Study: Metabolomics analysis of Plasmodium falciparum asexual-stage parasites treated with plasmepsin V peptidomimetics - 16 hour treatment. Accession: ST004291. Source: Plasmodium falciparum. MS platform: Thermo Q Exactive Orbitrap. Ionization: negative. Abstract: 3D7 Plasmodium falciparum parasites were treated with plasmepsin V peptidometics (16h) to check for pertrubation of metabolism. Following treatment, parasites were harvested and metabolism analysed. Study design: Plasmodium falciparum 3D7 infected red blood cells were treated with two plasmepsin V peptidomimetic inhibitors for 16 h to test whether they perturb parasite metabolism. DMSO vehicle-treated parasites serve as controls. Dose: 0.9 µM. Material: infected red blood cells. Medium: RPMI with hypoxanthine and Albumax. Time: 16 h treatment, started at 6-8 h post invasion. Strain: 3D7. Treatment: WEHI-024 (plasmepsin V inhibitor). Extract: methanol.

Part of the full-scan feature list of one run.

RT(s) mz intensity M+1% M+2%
948 693.623 8.0e4 - -
948 269.088 6.6e4 - -
948 914.512 5.8e4 - -
949 655.664 1.6e5 - -
949 160.976 1.0e5 - -
949 587.708 9.8e4 58 -
949 678.640 9.2e4 - -
949 825.577 6.3e4 - -
949 726.620 5.8e4 - -
950 752.555 9.8e4 - -
950 695.620 6.1e4 - -
950 925.536 5.1e4 - -
951 898.601 6.8e4 - -
951 806.601 5.3e4 - -
952 705.646 8.9e4 - -
952 906.553 6.5e4 - -
953 116.974 1.5e5 - -
953 227.202 6.2e4 - -
953 160.921 5.7e4 - -
953 764.579 5.4e4 - -
953 926.425 5.2e4 - -
954 101.061 5.8e4 - -
954 163.951 5.4e4 - -
955 793.585 5.8e4 - -
956 650.609 1.1e5 - -
956 643.652 7.9e4 - -
956 573.698 6.9e4 - -
957 548.659 1.9e5 - -
957 542.699 7.4e4 - -
957 523.720 6.3e4 - -
957 592.680 5.4e4 - -
958 672.664 1.7e5 - -
958 158.025 9.3e4 - -
958 160.931 6.2e4 - -
958 810.580 5.9e4 - -
959 510.704 2.9e5 - -
959 610.664 1.8e5 - -
959 710.621 1.4e5 - -
959 750.573 1.0e5 - -
959 355.014 8.4e4 - -
